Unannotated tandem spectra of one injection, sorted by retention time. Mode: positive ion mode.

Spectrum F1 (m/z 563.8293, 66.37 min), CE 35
176.0966   12.8
196.9055   10.9
255.1846   9.1
311.1794   10.6
336.0648   11.2
426.4431   14.3
514.5312   15.6
522.4651   9.5
527.0230   8.0
528.1119   17.6
536.1517   14.6
544.0369   12.2
545.3360   100.0
546.2909   13.2

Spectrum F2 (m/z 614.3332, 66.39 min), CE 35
349.3475   26.9
409.8695   50.1
439.0596   27.5
446.1126   32.1
533.2398   26.1
537.6120   44.2
553.0041   36.5
567.6417   56.1
582.1506   69.9
593.6813   30.2
595.0927   67.1
595.9483   100.0
597.3126   69.9
599.7132   38.6

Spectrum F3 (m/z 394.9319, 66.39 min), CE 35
283.1075   3.4
296.1371   2.5
307.1848   3.4
325.7058   3.0
335.2839   3.8
337.1923   8.0
348.2943   4.0
352.3660   3.8
358.2498   4.6
359.2308   3.5
366.7246   2.4
367.7798   3.4
376.2700   32.1
377.3346   100.0

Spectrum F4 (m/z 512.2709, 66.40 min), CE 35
221.2110   29.6
391.1043   29.1
399.1610   31.4
434.3752   45.5
436.1884   36.4
446.3819   29.3
450.0721   29.1
466.1712   56.1
470.9328   65.8
476.0009   26.9
481.3300   39.6
493.7722   29.5
494.5789   100.0
495.5815   95.8

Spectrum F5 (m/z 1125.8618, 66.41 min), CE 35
961.8534   100.0
1088.6824   34.2
1090.8529   48.9
1107.3646   74.3

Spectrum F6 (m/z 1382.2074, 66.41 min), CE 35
1101.2764   100.0
1362.4962   86.9

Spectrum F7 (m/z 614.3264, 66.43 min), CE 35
385.4553   18.5
411.2717   22.0
463.7634   22.9
482.1074   31.8
493.5061   24.6
513.5380   15.5
532.1442   21.7
558.5687   14.1
561.3958   14.9
569.6594   25.4
577.8313   47.9
591.2144   19.6
596.1531   100.0
602.1592   24.1

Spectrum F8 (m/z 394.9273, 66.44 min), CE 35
157.1976   2.1
181.1436   2.3
221.2485   2.6
239.8731   1.7
323.2616   2.0
325.1198   2.3
335.1992   3.1
337.2178   2.6
341.2876   3.5
349.1707   3.8
353.0359   2.3
357.0878   2.1
376.3337   17.3
377.3192   100.0

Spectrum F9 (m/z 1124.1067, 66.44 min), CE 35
879.2264   13.0
891.2893   23.9
923.6237   8.3
936.0264   17.9
969.4175   14.6
990.9221   18.6
992.2428   100.0
1035.8461   43.7
1051.9780   10.3
1061.6165   45.4
1063.6506   8.2
1067.0544   12.4

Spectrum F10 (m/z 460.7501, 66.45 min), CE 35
328.3049   16.3
357.2776   17.4
366.1734   12.3
375.2581   20.6
379.2616   12.0
394.8432   9.9
397.2046   32.9
414.1378   14.3
419.3493   61.0
425.1134   13.3
437.7001   12.9
442.3481   100.0
443.3604   72.8
450.2945   14.1

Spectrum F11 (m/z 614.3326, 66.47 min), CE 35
244.1377   22.2
464.4462   20.7
509.6176   18.6
515.3216   21.1
533.4069   25.3
559.9924   23.1
567.2120   35.0
568.4582   20.8
573.8376   17.0
575.5615   36.1
594.5611   23.3
595.8732   100.0
596.6291   17.3
609.5714   34.5

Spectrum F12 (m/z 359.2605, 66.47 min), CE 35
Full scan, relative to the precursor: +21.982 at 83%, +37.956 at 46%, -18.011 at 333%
202.1310   2.9
246.2148   1.8
251.2758   3.2
265.2261   4.2
292.9284   1.8
296.2086   2.4
299.2927   1.9
301.1177   1.9
317.1579   3.7
318.0693   5.5
323.2480   15.3
341.3831   100.0
342.2074   2.3
350.2168   1.6

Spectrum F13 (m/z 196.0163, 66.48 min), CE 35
80.9779   4.2
89.0079   4.8
110.0029   4.1
138.0287   75.1
138.9804   14.4
149.1393   4.9
152.0772   4.3
153.0984   3.6
154.9066   100.0
167.9212   4.7
177.1196   16.3
178.1449   7.0
181.1177   3.5
184.1549   10.6

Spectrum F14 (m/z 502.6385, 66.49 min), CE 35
267.0096   12.9
270.3267   7.8
306.9222   10.5
413.1956   12.3
427.1955   14.2
428.3694   13.3
439.2834   11.3
461.1695   17.9
467.0147   8.5
478.8918   20.5
484.5507   100.0
485.4830   11.9
492.8181   11.1
493.9033   13.0

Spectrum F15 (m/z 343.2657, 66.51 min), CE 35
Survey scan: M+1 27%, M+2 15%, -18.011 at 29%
109.0895   1.1
247.1462   1.7
302.0617   1.2
307.2537   2.9
314.3859   10.0
325.3049   100.0

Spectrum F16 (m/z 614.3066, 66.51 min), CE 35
293.3194   18.3
425.4113   17.0
496.3307   22.0
501.6564   22.2
508.4282   16.7
541.1434   25.8
564.5402   20.4
567.2910   63.6
568.1768   70.4
578.0695   23.6
595.5172   45.4
596.5531   88.4
597.3223   100.0
605.6236   20.8

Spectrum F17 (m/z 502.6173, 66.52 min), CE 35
183.0164   14.5
325.2254   22.7
329.0825   18.1
389.7314   23.9
409.9437   27.7
415.1897   44.8
435.2308   24.1
443.4551   14.6
455.9499   42.2
467.0894   21.5
476.8962   40.1
481.8699   21.1
483.7751   100.0
485.3587   95.6

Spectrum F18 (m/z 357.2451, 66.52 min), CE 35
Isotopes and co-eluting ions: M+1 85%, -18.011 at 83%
135.0023   1.6
245.2235   4.3
258.2631   1.1
259.2049   1.1
263.2595   1.9
270.7738   1.5
297.3594   1.5
311.1633   1.2
314.3466   2.4
316.0756   5.8
321.3461   13.2
333.8693   1.6
339.3203   100.0
348.1257   2.0

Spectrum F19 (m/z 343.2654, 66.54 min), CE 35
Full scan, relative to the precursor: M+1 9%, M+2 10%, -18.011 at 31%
307.1266   3.1
314.3709   9.2
324.3079   14.8
325.4047   100.0

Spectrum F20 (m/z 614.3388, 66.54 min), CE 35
331.2082   14.0
357.0969   13.6
517.5356   18.3
533.5837   24.2
535.3541   16.9
567.9539   100.0
568.6913   21.3
573.0905   26.9
577.0972   14.5
578.1801   31.2
595.6093   81.8
596.2574   93.5
599.9821   19.4
603.5959   21.1

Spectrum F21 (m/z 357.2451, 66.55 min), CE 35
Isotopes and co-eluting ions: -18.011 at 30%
160.9684   1.4
189.1111   1.3
205.2573   1.4
241.0842   1.3
245.3113   3.1
283.2302   2.2
285.2773   1.7
296.3210   2.5
311.1364   2.9
316.0107   3.6
321.3701   10.6
338.3439   26.0
339.2699   100.0
348.3570   1.3

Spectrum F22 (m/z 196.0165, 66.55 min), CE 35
133.0250   3.0
135.0046   3.9
137.9232   88.4
139.0107   14.3
149.1221   3.4
150.0794   2.4
151.9239   2.6
153.0518   5.8
154.9300   100.0
172.8710   3.3
176.1820   4.4
177.1166   15.1
178.0946   11.3
186.9655   3.0

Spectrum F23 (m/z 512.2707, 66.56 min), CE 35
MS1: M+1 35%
209.2446   41.5
257.8895   16.4
286.8207   41.0
332.3232   20.8
399.8681   20.0
451.9789   40.5
453.1269   14.2
470.7348   24.3
474.5395   18.3
475.8165   15.3
493.5703   55.1
494.2021   100.0
495.2523   42.9
504.4132   23.4

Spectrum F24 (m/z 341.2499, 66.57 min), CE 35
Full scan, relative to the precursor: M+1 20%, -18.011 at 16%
174.8882   1.2
247.3091   1.4
307.1641   2.3
314.3499   8.6
323.7708   2.7
325.2991   100.0

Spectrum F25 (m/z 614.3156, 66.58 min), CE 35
335.3909   9.6
347.3618   10.2
379.1384   11.6
527.2971   17.5
533.7595   33.8
541.8035   15.1
561.1218   16.7
568.5204   19.2
583.5494   17.5
584.8551   19.2
586.5476   36.0
596.1599   100.0
596.8765   10.7
600.8834   19.3

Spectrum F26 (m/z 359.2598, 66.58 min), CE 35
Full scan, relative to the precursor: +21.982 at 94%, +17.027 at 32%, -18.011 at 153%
202.0428   2.4
246.9095   3.2
255.0087   3.0
287.3571   1.9
289.0569   3.6
312.3715   2.5
313.3735   5.1
317.8862   3.6
318.9336   1.8
323.2895   14.4
332.1252   2.0
338.8390   1.8
340.4126   52.3
341.3016   100.0

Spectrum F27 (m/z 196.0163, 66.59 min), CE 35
88.9940   4.3
94.9904   4.7
120.9945   4.8
135.0810   5.0
138.0356   77.6
139.0909   11.0
150.1420   4.4
151.9478   4.7
153.9939   3.8
154.9162   100.0
168.1528   3.8
172.9801   4.2
177.1979   15.2
178.1271   12.4

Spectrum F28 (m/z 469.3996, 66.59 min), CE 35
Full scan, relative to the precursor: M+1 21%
184.1477   100.0
216.1427   3.5
311.3640   12.3
369.3627   93.9
372.0152   3.6
395.3507   4.5
423.0819   6.0
428.0448   9.9
428.8123   4.2
440.6933   2.9
451.1847   20.1
452.3411   4.0
454.8845   4.0
460.1280   9.1

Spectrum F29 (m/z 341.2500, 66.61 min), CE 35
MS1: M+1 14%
109.0265   1.8
121.0957   3.8
135.0206   4.0
146.9621   3.4
149.1378   2.8
161.0422   2.5
177.1378   1.5
188.9286   1.5
217.1853   2.3
231.1370   1.5
247.2888   5.8
299.1925   1.6
305.2441   3.2
323.2460   100.0

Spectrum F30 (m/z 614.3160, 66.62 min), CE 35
431.2550   51.9
439.3340   44.6
496.1993   62.3
525.9952   80.0
537.5594   45.7
558.2405   59.3
567.5681   100.0
568.1802   46.4
569.3082   65.4
578.0464   59.5
591.2034   47.9
595.0081   53.5
597.1735   48.8
605.6806   62.5

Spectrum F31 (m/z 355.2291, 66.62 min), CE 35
157.1739   1.5
243.1387   3.4
261.2368   3.0
267.0349   2.7
277.2505   1.4
297.3277   1.8
311.2908   2.5
313.8241   30.8
319.2829   5.3
327.3554   16.9
331.7021   6.5
337.2802   100.0
338.1960   2.1
346.0165   1.6

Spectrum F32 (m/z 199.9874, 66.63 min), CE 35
83.1153   2.7
98.0846   2.0
111.0352   1.4
112.1097   1.2
158.9854   100.0
171.1212   1.3
182.1195   3.2

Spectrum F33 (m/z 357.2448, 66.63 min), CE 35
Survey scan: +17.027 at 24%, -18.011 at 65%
145.1614   1.9
161.0007   2.2
213.1334   1.7
227.1813   1.2
241.1718   1.3
269.1166   1.5
274.0582   1.3
283.2639   2.4
311.2615   3.0
316.0681   3.7
321.3893   11.1
333.2866   1.4
338.3439   24.4
339.2572   100.0

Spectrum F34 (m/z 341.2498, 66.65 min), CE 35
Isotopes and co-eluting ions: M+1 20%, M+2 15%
109.0327   3.3
121.1208   2.8
123.1199   1.4
135.1061   2.4
146.9666   1.9
149.1005   3.2
160.9991   2.4
173.1819   1.7
202.9876   2.2
231.1885   1.5
245.2527   2.3
299.0526   2.5
305.2335   3.1
323.2339   100.0

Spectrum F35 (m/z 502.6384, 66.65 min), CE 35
149.0989   15.6
266.2464   19.0
325.3687   16.9
349.0729   14.8
411.2957   16.6
412.2923   15.7
438.6545   22.5
456.1924   69.5
458.9847   44.4
461.7233   19.6
465.1499   27.4
466.3631   45.9
484.3904   88.6
485.4597   100.0

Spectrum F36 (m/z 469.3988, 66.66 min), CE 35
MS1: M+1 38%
184.1923   54.2
255.7251   5.8
268.2688   5.3
351.0391   3.8
369.3973   100.0
382.3214   6.2
409.4542   3.2
423.0094   4.0
425.7737   4.2
427.9862   9.1
451.1134   14.6
452.0854   4.1
453.3228   4.5
460.6856   6.2

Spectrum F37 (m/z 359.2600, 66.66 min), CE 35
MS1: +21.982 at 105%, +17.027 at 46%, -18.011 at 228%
143.0873   2.0
149.1812   1.9
169.1278   2.7
202.0389   3.4
251.2095   8.3
258.7727   2.5
268.3133   2.8
312.2070   2.0
315.3535   4.4
317.9753   3.8
323.3625   13.6
331.3066   1.9
340.3922   46.2
341.2944   100.0

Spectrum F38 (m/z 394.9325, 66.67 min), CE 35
224.8371   1.5
240.2177   2.6
271.0598   1.4
317.2421   1.7
335.1824   2.1
337.3360   2.3
339.3844   2.6
348.3948   3.4
349.1662   3.5
358.8172   2.8
376.3152   20.0
377.2906   100.0
378.3531   3.0
385.9642   2.3

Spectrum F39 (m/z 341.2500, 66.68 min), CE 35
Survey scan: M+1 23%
109.0685   1.9
121.0367   3.6
135.1107   3.1
146.9322   2.0
149.0057   3.1
160.9301   1.9
173.0640   1.7
217.2178   2.5
231.2797   1.9
247.2654   5.7
295.1736   1.5
299.7274   2.5
305.3232   2.1
323.2936   100.0

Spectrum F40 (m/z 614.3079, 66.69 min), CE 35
221.2309   16.0
315.6896   17.2
329.1254   17.9
407.7692   15.3
520.1595   28.2
533.5999   21.1
551.3745   20.3
553.3558   36.0
568.1147   28.9
571.4230   21.5
572.6483   19.4
577.9946   38.4
596.1127   100.0
597.3317   31.2

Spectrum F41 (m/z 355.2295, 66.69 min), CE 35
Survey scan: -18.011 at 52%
159.0889   1.7
225.0431   1.8
237.1827   1.8
243.2122   3.0
261.2337   2.3
267.2242   5.6
295.1876   3.0
301.3355   2.9
309.2772   2.8
313.8097   30.2
319.1289   3.1
330.9477   2.9
331.8423   3.4
337.3137   100.0

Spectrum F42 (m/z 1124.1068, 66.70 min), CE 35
431.0536   43.0
668.2409   53.8
755.4738   32.5
779.1145   28.1
791.2625   12.0
822.0671   41.2
970.6882   100.0
992.0320   55.6
1078.0127   61.8
1082.8357   42.3
1104.5770   37.8
1105.9021   23.5
1106.6410   26.5
1110.2866   34.1

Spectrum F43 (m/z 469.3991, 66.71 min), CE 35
184.1548   100.0
215.2236   6.0
256.2482   8.2
311.3143   6.3
369.4272   65.2
396.9346   5.1
413.2121   6.8
423.3776   8.6
425.1555   5.8
427.6844   9.1
433.1358   6.1
450.4685   8.7
451.3214   43.1
452.2823   7.4

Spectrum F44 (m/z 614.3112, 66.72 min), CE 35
237.2363   32.9
269.2446   62.5
369.2877   49.0
445.8277   33.1
509.1766   55.8
510.1719   42.6
512.3065   50.3
529.0056   36.4
553.2648   47.0
557.4005   30.7
568.5872   34.6
577.9331   41.3
595.5722   100.0
596.4866   57.9

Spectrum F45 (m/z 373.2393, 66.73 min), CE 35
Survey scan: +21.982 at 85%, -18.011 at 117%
169.0063   15.1
253.2231   10.1
265.0514   13.1
279.1737   10.3
327.2472   41.6
328.9298   18.4
331.7868   46.0
337.3348   37.5
340.3704   12.8
354.8131   61.7
355.4349   100.0
356.4404   10.8
357.1875   13.6
364.6714   13.9

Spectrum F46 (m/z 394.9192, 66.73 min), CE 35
207.0421   3.4
225.0565   2.1
227.1046   2.6
253.1522   2.0
291.0656   3.4
305.0414   3.2
306.2097   2.5
337.2530   7.8
353.6960   3.8
359.2685   2.8
366.4005   2.1
376.4320   27.1
377.3829   100.0
378.3663   2.5

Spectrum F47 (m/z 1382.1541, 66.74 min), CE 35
1335.8683   100.0
1350.4351   35.5
1371.8599   15.7

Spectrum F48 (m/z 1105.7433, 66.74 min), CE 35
813.4521   29.0
1066.7266   82.0
1082.6527   100.0
1089.0212   46.5

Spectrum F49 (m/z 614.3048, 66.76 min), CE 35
311.3849   25.1
335.2174   23.6
385.2795   23.0
391.0755   12.6
417.1504   12.8
425.2125   21.5
510.3018   14.4
560.0939   15.6
567.8345   34.3
568.9357   22.4
577.8094   23.9
595.5469   81.1
596.3980   100.0
602.3977   12.6

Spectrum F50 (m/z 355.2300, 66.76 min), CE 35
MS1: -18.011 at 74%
135.0578   1.9
159.1833   1.7
207.1826   1.3
209.2408   1.3
261.2783   3.0
267.0659   4.6
309.2410   2.3
313.2155   5.2
313.8502   26.4
319.3588   3.0
326.4044   39.9
331.0648   3.0
332.0375   3.6
337.2733   100.0

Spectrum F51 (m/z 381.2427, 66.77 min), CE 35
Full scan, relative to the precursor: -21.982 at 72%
147.0908   1.9
223.2344   4.6
252.9920   2.4
281.2593   1.9
295.2303   2.0
307.3679   3.4
321.2908   6.4
335.2141   4.7
338.9704   3.9
339.9016   5.1
342.9657   2.5
345.2863   3.3
357.2343   2.5
363.3115   100.0

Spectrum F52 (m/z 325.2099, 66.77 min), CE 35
94.9921   1.3
197.1587   1.3
211.1604   1.6
212.1310   3.2
267.1310   2.2
268.1693   67.9
269.1322   100.0
279.3152   1.1
281.2622   1.4
283.7474   2.0
289.2645   2.8
307.2159   17.9

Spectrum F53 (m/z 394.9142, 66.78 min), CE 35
212.8339   1.6
295.0722   1.7
306.3400   1.6
317.2697   2.2
335.3258   1.9
337.2180   2.5
348.7850   1.9
351.9242   1.5
353.3428   3.1
358.9732   3.6
363.1303   1.5
370.8853   1.6
377.3332   100.0
378.2961   7.8

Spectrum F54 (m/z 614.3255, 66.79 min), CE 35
242.1712   21.3
441.2253   19.9
461.5392   43.0
532.9495   61.6
562.2384   28.6
566.1368   86.7
567.5276   33.9
568.4615   78.2
573.0015   33.5
576.0613   23.9
595.8011   100.0
596.4782   42.1
597.4177   22.1
606.0909   20.4

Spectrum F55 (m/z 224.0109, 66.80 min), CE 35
151.8977   3.2
152.9391   7.8
165.0920   2.8
177.0920   2.0
179.9405   2.7
182.9334   100.0
195.8279   2.9
200.7761   11.2
205.1315   6.5
206.1301   5.9
207.0629   17.1
208.1064   25.1
209.2269   2.9
209.9019   2.8

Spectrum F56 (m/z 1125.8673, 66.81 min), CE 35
719.7634   19.2
907.4857   8.1
1052.6245   43.7
1111.6537   100.0

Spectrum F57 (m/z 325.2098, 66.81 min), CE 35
116.9616   1.3
169.1034   1.5
171.1577   1.9
185.2355   1.2
211.1142   2.6
212.1258   2.2
247.2732   3.5
265.2037   1.2
267.1200   2.2
268.1859   75.5
269.1993   100.0
279.0686   1.7
283.2595   1.9
307.2052   20.1

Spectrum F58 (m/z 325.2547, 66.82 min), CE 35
95.0501   1.2
155.1162   2.1
177.1645   1.4
185.1266   2.1
197.0238   1.2
213.1630   1.6
247.2419   4.4
267.0434   1.6
268.3174   34.3
269.2721   100.0
281.0521   1.2
283.2391   1.5
283.9823   2.2
307.1509   17.8

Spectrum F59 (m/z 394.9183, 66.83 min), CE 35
223.0205   1.6
279.3455   2.9
306.3798   2.1
307.2324   3.4
333.9670   1.4
335.0441   3.7
337.2679   5.5
354.1035   2.3
358.4289   1.7
359.3570   1.5
367.2733   3.9
374.8054   4.9
376.3134   19.0
377.3558   100.0

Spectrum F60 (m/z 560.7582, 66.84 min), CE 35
367.3498   26.2
373.1065   21.0
412.0916   20.3
445.9916   23.8
456.4609   19.5
458.8996   21.1
498.3591   65.3
506.3870   20.2
513.3915   28.9
514.2849   62.0
533.0551   50.4
540.6163   44.3
541.9893   97.3
543.1351   100.0

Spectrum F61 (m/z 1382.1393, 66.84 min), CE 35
1221.6951   81.8
1274.9299   100.0
1364.6626   98.9

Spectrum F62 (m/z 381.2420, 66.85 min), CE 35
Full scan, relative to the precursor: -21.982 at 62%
162.8483   2.8
281.0514   3.2
293.0210   4.1
321.2575   2.5
323.2181   6.3
335.3845   5.6
337.3548   4.3
340.1117   3.6
353.2572   6.8
357.9362   2.8
360.1526   3.7
362.2371   10.1
363.2989   100.0
372.1760   2.9

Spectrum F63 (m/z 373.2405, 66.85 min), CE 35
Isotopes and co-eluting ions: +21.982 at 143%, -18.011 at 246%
170.9709   10.9
186.1914   7.5
211.1787   8.5
253.1014   9.1
279.2509   13.0
281.3151   11.5
327.1453   20.4
328.0695   9.2
331.8886   14.9
337.2849   35.2
341.8697   13.8
355.2148   100.0
357.1212   11.3
364.3626   16.7

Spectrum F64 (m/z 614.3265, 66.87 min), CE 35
237.2675   20.7
319.0414   32.0
351.2900   19.3
367.3360   22.7
439.5175   19.2
471.7834   17.8
533.2800   46.1
560.4240   29.6
565.3118   32.3
567.8704   50.7
584.4030   19.7
585.7697   46.0
595.6951   100.0
596.6565   84.0

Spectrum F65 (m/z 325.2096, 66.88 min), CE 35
136.9297   1.2
169.1591   1.6
199.0349   1.1
211.2516   1.2
212.1022   3.9
213.1610   3.8
225.2297   1.1
247.2136   5.8
267.2387   2.6
268.1547   100.0
269.2309   92.0
279.1666   1.3
283.7401   1.9
307.2985   12.7

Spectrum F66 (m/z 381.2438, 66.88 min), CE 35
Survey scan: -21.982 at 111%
239.0783   2.9
249.0506   3.2
267.2958   6.5
281.1242   5.6
288.0524   2.5
293.1702   2.5
320.8293   7.2
323.2873   2.8
334.9721   14.1
337.3179   4.0
339.8053   14.0
349.6711   3.0
360.1661   2.8
363.3237   100.0

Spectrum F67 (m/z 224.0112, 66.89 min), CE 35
138.0227   1.7
152.1024   3.0
153.0320   7.0
165.0579   3.5
178.1211   1.6
179.7967   2.0
182.8921   100.0
196.1678   2.6
201.0346   4.6
205.0951   4.2
207.0700   14.4
208.0251   18.4
208.9657   1.9
209.9782   2.1

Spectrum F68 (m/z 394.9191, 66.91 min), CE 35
267.2169   3.1
307.3415   6.0
331.1662   2.6
334.3330   2.2
335.2365   2.9
337.1160   5.1
349.3612   2.7
353.0656   2.9
354.3038   3.5
359.0888   2.5
365.9565   3.0
376.3061   24.5
377.3039   100.0
386.2523   4.0

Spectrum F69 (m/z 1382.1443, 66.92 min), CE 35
1129.9185   100.0
1354.4490   91.1

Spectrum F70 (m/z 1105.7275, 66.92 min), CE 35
562.8146   39.5
737.6439   7.8
1044.2390   30.9
1047.0156   14.0
1059.3357   100.0
1070.5383   77.5
1086.3042   9.6

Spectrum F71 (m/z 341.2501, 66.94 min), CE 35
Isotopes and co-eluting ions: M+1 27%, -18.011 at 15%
247.2441   1.2
301.2424   1.2
307.1847   3.6
325.3777   100.0

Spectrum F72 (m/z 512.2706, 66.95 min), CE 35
275.6939   8.2
286.8229   7.6
302.1697   10.4
454.3245   16.0
466.2001   21.3
467.4504   20.4
470.4989   8.9
482.7881   23.2
484.0054   7.3
489.6778   11.8
494.2359   100.0
495.4077   36.3
497.4255   11.7
499.8369   12.7

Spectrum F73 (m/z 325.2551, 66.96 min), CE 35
94.9824   1.6
143.1215   1.5
171.1644   1.6
183.2017   1.5
184.9986   1.7
212.0696   2.2
213.1549   3.8
237.1730   1.6
265.1525   1.5
268.0973   24.0
269.1541   100.0
283.8857   2.3
289.0316   2.8
307.2650   20.5

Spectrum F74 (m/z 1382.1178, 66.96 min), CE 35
1319.7367   100.0
1339.8065   82.6
1363.6665   61.7

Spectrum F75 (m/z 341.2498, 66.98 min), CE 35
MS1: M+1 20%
307.2580   3.6
325.3086   100.0

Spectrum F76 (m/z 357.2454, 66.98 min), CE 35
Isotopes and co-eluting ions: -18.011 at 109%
213.0988   1.1
215.0558   1.2
245.1974   2.5
267.3219   1.1
269.0480   3.1
283.2820   1.0
311.0634   1.5
315.7958   3.5
338.3300   20.9
339.2886   100.0
348.4072   1.2

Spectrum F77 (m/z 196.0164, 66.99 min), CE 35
92.9033   2.5
109.9643   5.2
120.9961   3.3
133.0217   5.8
137.0918   3.2
138.0043   91.7
139.1105   15.2
151.9756   7.5
154.9937   100.0
165.1579   2.7
166.9835   6.0
177.0917   13.5
178.0747   16.0
179.0742   3.1

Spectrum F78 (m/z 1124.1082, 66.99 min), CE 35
669.6903   55.5
825.6937   22.0
878.9473   34.7
891.1564   94.0
972.3029   21.0
991.1949   100.0
1069.1699   15.8
1081.8435   56.7
1106.0122   27.1

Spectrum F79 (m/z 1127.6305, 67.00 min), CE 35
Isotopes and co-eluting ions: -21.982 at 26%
922.0791   30.3
995.8727   56.2
1058.8486   44.8
1091.2312   41.2
1104.7427   57.9
1107.8308   39.9
1109.1104   79.6
1110.6383   100.0

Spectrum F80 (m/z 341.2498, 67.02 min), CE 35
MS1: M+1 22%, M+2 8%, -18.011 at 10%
301.2490   1.3
307.3300   4.5
325.3019   100.0

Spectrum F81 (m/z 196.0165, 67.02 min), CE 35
88.9926   3.3
109.9425   2.6
135.1797   6.7
136.9897   7.0
138.0956   90.9
139.0957   16.2
151.1474   5.8
151.9763   10.3
154.8766   100.0
163.0088   4.1
177.1089   18.6
178.1214   11.2
180.8895   3.0
184.0988   12.3

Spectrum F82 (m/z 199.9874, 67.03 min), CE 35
72.0709   1.0
83.0816   1.5
94.0682   1.0
97.0293   1.3
98.0819   1.3
106.8822   1.0
108.1490   1.5
157.0871   1.4
158.9517   100.0
181.2060   1.1
182.1846   2.8

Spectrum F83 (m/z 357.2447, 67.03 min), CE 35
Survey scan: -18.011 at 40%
171.1326   1.2
175.1674   1.6
225.1876   1.2
227.2173   1.8
245.2591   1.3
269.2083   1.1
296.2497   2.5
297.2762   1.5
311.2210   3.8
315.9184   4.6
321.3909   14.9
325.2870   1.2
336.1379   1.5
339.3322   100.0

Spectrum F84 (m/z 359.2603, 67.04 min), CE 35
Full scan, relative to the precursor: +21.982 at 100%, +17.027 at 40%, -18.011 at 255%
134.9594   2.0
184.0626   1.8
251.2911   2.1
265.2656   2.2
275.0099   2.7
296.2955   2.6
313.3684   3.3
317.3411   1.9
318.0046   6.1
319.0507   2.4
323.2752   15.5
331.3876   2.5
341.3306   100.0
342.3639   3.0

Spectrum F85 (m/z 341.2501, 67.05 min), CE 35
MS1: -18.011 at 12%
109.0900   2.1
121.1309   3.2
135.0743   3.9
147.0618   3.1
149.1282   1.7
161.0207   2.2
163.1634   1.9
169.1396   1.2
173.1655   1.5
203.0753   1.4
217.1222   2.2
305.3298   2.2
312.3372   2.6
323.2354   100.0

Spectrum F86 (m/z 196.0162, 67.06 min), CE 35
92.9340   2.8
107.0573   2.6
110.0849   4.8
136.0548   2.6
138.0875   68.5
139.0455   13.1
151.0089   4.8
152.0185   5.1
154.9070   100.0
163.0754   5.9
177.0802   11.8
178.0998   10.0
179.0935   3.1
181.9008   3.8

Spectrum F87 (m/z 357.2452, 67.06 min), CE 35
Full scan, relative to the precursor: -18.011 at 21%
213.1656   1.4
241.1963   1.8
245.2416   3.9
258.2664   1.9
263.2499   1.8
296.1843   1.1
297.3107   1.7
303.2076   1.4
311.2668   2.1
315.8076   7.7
321.2704   8.4
339.3206   100.0
340.3979   1.1

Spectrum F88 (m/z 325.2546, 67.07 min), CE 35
95.1216   1.4
109.0445   1.8
151.0557   1.9
183.0870   1.5
212.0410   2.6
213.1375   2.1
225.0995   1.4
267.1136   1.7
268.2014   28.9
269.1638   100.0
279.2296   1.4
284.0781   1.9
289.2010   2.2
307.2637   19.0

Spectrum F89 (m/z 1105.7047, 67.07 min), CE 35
788.1500   80.4
979.7474   76.6
986.1720   100.0
994.9043   54.8
1061.8972   28.0
1083.5587   77.4
1087.6116   47.6

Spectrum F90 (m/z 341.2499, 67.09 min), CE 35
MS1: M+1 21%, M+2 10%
107.0593   1.2
121.0350   3.2
123.1392   1.8
135.0717   3.2
146.9911   3.3
149.1051   1.4
160.9695   2.1
187.1695   1.3
231.1961   1.2
245.0732   1.8
247.2859   5.4
305.2607   3.8
312.3541   1.4
323.2708   100.0

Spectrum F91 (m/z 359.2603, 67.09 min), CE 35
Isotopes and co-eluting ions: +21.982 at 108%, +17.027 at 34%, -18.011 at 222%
202.2255   4.9
229.0997   2.2
251.2996   8.5
286.0947   2.9
287.3118   3.3
296.3535   3.5
297.3200   2.2
313.2666   5.9
317.9573   11.7
323.3593   12.9
335.8183   4.1
341.3605   100.0
342.0524   3.1
353.7211   2.4

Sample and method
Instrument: LTQ-FT (Thermo Fisher Scientific)
Run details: a blank or control run
Project: LC-MS analysis of parsley
